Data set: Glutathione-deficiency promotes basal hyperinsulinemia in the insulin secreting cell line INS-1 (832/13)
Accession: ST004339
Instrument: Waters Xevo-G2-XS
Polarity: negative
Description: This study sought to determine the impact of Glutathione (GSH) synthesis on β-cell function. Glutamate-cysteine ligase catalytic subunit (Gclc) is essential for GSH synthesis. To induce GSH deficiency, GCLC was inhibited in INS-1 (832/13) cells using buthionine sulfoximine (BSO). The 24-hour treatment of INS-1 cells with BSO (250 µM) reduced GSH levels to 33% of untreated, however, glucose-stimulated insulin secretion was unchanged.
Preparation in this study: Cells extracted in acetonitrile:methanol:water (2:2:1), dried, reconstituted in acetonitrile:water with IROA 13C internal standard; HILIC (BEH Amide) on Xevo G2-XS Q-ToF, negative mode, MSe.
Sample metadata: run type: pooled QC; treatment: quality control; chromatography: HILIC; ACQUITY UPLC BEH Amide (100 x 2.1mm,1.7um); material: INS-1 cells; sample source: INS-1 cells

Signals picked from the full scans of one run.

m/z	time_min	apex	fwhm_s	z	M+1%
312.099	2.66	3.3e5	5	-	-
311.095	2.66	1.7e5	5	-	-
509.286	2.71	2.0e5	2	1	20
464.312	2.76	1.1e5	9	1	21
462.297	2.79	1.1e5	4	1	20
578.300	2.80	3.7e5	3	1	23
528.308	2.82	3.7e5	3	1	22
508.339	2.82	6.9e5	4	1	21
558.327	2.83	9.9e5	4	1	19
436.281	2.83	3.0e5	3	1	17
556.315	2.84	1.1e6	3	1	19
506.324	2.84	9.6e5	4	1	19
554.303	2.87	2.6e5	3	1	23
504.308	2.87	2.6e5	3	1	20
162.042	2.87	1.0e6	8	-	-
834.528	2.87	5.2e5	10	1	42
530.300	2.89	1.3e6	3	1	20
480.308	2.89	1.2e6	6	1	20
836.542	2.89	2.2e5	10	1	34
907.534	2.89	1.6e5	6	1	48
869.550	2.89	1.2e5	7	1	42
909.549	2.89	3.0e5	6	1	44
911.564	2.89	1.4e5	8	1	37
883.534	2.90	3.1e6	7	1	53
885.549	2.90	2.9e6	7	-	-
887.555	2.90	3.2e5	7	-	-
528.292	2.90	2.8e5	4	1	18
883.833	2.90	1.6e5	6	1	11
885.848	2.90	1.4e5	6	1	7
524.278	2.91	3.8e5	3	1	21
886.555	2.93	1.3e6	6	-	-
500.278	2.93	7.0e5	3	1	19
881.520	2.93	5.2e5	6	1	45
857.521	2.96	2.1e6	5	1	38
855.503	2.96	9.8e4	5	1	48
478.291	2.96	3.5e5	6	1	19
558.329	2.97	1.7e5	2	1	21
508.339	2.97	1.5e5	2	1	20
556.315	2.99	2.2e5	2	1	20
506.324	2.99	2.0e5	2	1	20
